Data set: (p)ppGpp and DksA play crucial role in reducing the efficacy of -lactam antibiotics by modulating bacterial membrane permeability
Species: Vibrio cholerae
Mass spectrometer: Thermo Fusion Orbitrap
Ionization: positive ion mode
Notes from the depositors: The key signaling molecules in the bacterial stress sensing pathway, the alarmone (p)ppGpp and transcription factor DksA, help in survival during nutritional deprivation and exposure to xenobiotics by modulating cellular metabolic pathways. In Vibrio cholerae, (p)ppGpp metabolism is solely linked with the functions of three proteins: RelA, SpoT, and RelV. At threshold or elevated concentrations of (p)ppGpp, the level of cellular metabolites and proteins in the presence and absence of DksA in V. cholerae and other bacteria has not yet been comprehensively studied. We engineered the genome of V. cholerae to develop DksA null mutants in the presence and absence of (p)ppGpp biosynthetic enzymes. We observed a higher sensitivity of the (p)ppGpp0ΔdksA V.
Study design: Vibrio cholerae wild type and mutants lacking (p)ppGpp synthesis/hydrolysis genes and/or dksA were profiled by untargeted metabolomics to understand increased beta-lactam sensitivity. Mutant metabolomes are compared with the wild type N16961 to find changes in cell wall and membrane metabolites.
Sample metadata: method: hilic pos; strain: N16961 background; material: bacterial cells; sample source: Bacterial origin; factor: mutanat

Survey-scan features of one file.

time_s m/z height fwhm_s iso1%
154 136.9520 6.0e3 14 -
156 140.0020 5.0e4 41 -
156 272.1857 3.2e4 11 -
156 170.0924 2.8e4 18 -
156 244.2635 2.5e4 12 -
156 306.8688 1.9e4 7 -
156 475.9539 1.7e4 23 -
156 290.2327 1.2e4 11 -
156 214.9557 1.1e4 16 -
156 505.1835 1.0e4 66 -
156 247.1653 9.4e3 16 -
156 396.8003 8.2e3 18 -
156 499.3381 6.4e3 12 -
156 450.6107 4.8e3 11 -
158 212.9576 5.4e4 18 -
158 182.1037 3.9e4 18 -
158 437.9981 3.5e4 27 15
158 114.0663 3.4e4 19 -
158 175.9988 2.6e4 18 -
158 422.0241 1.1e4 23 -
158 258.1701 1.1e4 30 -
158 398.7967 1.0e4 12 -
158 99.0806 6.5e3 104 -
158 137.1401 6.1e3 16 -
158 289.2374 4.7e3 37 -
160 166.9508 5.6e4 7 -
160 181.0285 5.2e4 41 -
160 196.9836 1.9e4 18 -
160 250.1047 1.4e4 16 -
160 188.0918 1.2e4 9 -
160 477.9514 9.0e3 23 -
160 137.0255 8.3e3 18 -
160 382.8228 8.2e3 16 -
160 513.9280 6.5e3 19 -
160 569.8893 6.1e3 23 -
160 222.0198 6.1e3 16 -
160 310.2225 6.0e3 18 -
160 849.5903 5.9e3 34 -
160 459.9801 5.8e3 16 -
160 192.1594 5.6e3 9 -
160 110.0350 5.5e3 16 -
160 495.9567 5.5e3 18 -
160 139.0525 5.3e3 16 -
160 357.2402 5.1e3 34 -
160 839.6042 5.1e3 27 -
160 691.5103 4.9e3 50 -
160 269.2111 4.9e3 14 -
160 356.9654 4.4e3 9 -
161 404.1427 5.0e4 16 17
161 269.1014 2.7e4 21 -
161 331.1249 2.4e4 7 -
161 184.0638 1.1e4 19 -
161 402.0214 1.0e4 23 -
161 500.1041 9.8e3 18 -
161 868.5227 9.3e3 35 -
161 792.5958 7.1e3 27 -
161 511.9308 6.2e3 23 -
161 689.1676 5.6e3 9 -
161 589.8581 5.1e3 14 -
163 365.0687 3.7e4 27 -
163 421.3174 3.3e4 11 -
163 449.3489 2.9e4 5 -
163 377.2629 2.6e4 7 -
163 733.9964 2.6e4 9 -
163 731.9997 2.3e4 5 -
163 137.0310 7.2e3 16 -
163 663.7904 5.0e3 19 -
165 348.0915 2.4e4 27 -
165 286.3105 1.9e4 9 -
165 266.0884 1.3e4 23 -
165 332.2181 1.1e4 12 -
165 164.0567 8.9e3 14 -
165 571.8866 6.8e3 21 -
165 465.0171 6.5e3 18 -
165 284.0990 4.9e3 16 -
167 441.3324 4.9e4 12 27
167 217.1546 1.6e4 7 -
167 293.1910 1.1e4 16 59
167 585.8633 8.1e3 23 -
167 922.3606 6.5e3 34 -
167 376.6782 6.0e3 21 -
167 513.5723 5.8e3 60 -
167 602.4705 5.4e3 11 -
167 848.5541 5.2e3 25 -
167 221.1384 5.1e3 14 -
167 118.1227 5.1e3 42 -
167 388.3422 4.9e3 27 -
169 166.0724 5.9e4 19 -
169 396.6466 2.2e4 27 -
169 470.5792 2.1e4 35 -
169 340.6855 1.5e4 35 -
169 291.0491 1.5e4 19 -
169 861.5699 1.5e4 39 -
169 843.5987 1.4e4 27 -
169 663.4537 1.3e4 168 -
169 542.5144 1.2e4 25 -
169 452.6080 1.1e4 28 -
169 847.5927 1.0e4 16 -
169 684.2031 1.0e4 48 -
169 311.1368 8.8e3 9 -
169 502.2437 8.5e3 41 -
169 618.4443 8.3e3 30 -
169 184.1444 7.0e3 50 -
169 439.6397 7.0e3 25 -
169 235.1189 6.9e3 12 -
169 904.3894 6.3e3 12 -
169 490.5480 6.2e3 16 -
169 886.4938 5.4e3 19 -
169 116.0707 5.3e3 32 -
169 920.3638 5.3e3 12 -
169 205.0859 5.2e3 44 -
169 151.0965 5.2e3 39 -
169 123.0918 4.4e3 21 -
170 336.6907 5.5e4 37 -
170 262.7580 5.3e4 41 -
170 334.6934 3.7e4 37 -
170 320.7167 3.3e4 37 -
170 410.6233 3.3e4 18 -
170 394.6493 2.7e4 27 -
170 264.7554 2.6e4 37 -
170 186.8283 2.6e4 37 -
170 468.5819 2.4e4 35 -
170 318.7195 2.4e4 37 -
170 412.6206 2.4e4 28 -
170 246.7840 2.3e4 41 -
170 322.7140 2.2e4 37 -
170 273.1810 1.9e4 11 -
170 288.1919 1.9e4 9 -
170 367.3109 1.8e4 9 -
170 188.8252 1.7e4 21 -
170 83.0605 1.6e4 229 -
170 408.6260 1.4e4 32 -
170 880.5023 1.3e4 39 -
170 204.0282 1.2e4 18 -
170 866.5254 1.2e4 37 -
170 885.4577 1.2e4 18 -
170 378.6753 1.2e4 20 -
170 887.4547 1.1e4 19 -
170 857.5758 1.1e4 39 -
170 882.4994 1.1e4 37 -
170 558.4886 1.1e4 16 -
170 421.6683 1.1e4 30 -
170 398.6440 1.0e4 34 -
170 546.5092 9.8e3 25 -
170 878.5049 9.4e3 32 -
170 620.4418 7.7e3 23 -
170 331.2340 7.7e3 21 -
170 929.3132 7.7e3 25 -
170 948.2452 7.5e3 11 -
170 721.5069 7.4e3 39 -
170 302.7456 7.0e3 14 -
170 906.3871 6.7e3 32 -
170 869.4834 6.5e3 20 -
170 860.5336 6.2e3 18 -
170 899.4343 6.1e3 34 -
170 931.3107 6.1e3 21 -
170 865.5643 6.1e3 34 -
170 537.1656 6.1e3 25 -
170 409.2715 5.8e3 14 -
170 435.6451 5.8e3 16 -
170 571.5308 5.6e3 16 -
170 90.0551 5.5e3 76 -
170 282.2792 5.4e3 64 -
170 419.6711 5.4e3 18 -
170 394.3468 4.8e3 35 -
170 548.5065 4.7e3 14 -
170 274.2014 4.6e3 14 -
172 260.7609 5.9e4 37 -
172 88.0758 3.4e4 280 -
172 244.7869 2.5e4 41 -
172 484.5559 2.3e4 20 -
172 486.5532 2.0e4 23 -
172 859.5727 1.7e4 39 -
172 392.6520 1.7e4 18 -
172 822.6694 1.5e4 39 -
172 205.0473 1.4e4 14 -
172 544.5117 1.4e4 18 -
172 414.6181 1.4e4 18 -
172 252.1887 1.4e4 229 -
172 560.4857 1.3e4 21 -
172 466.5847 1.1e4 32 -
172 903.4289 1.0e4 25 -
172 454.6052 9.8e3 37 -
172 862.5308 9.1e3 28 -
172 318.2792 9.0e3 11 -
172 562.4832 8.8e3 32 -
172 908.3846 8.2e3 35 -
172 889.4519 7.8e3 37 -
172 855.5783 7.4e3 35 -
172 71.0857 7.2e3 66 -
172 266.7531 7.2e3 28 -
172 883.4603 7.0e3 34 -
172 98.9190 6.9e3 41 -
172 924.3583 6.3e3 25 -
172 910.3812 6.3e3 28 -
172 389.0950 6.1e3 19 -
172 541.3484 5.9e3 12 -
172 324.7114 5.8e3 37 -
172 927.3164 5.7e3 20 -
172 926.3552 5.6e3 21 -
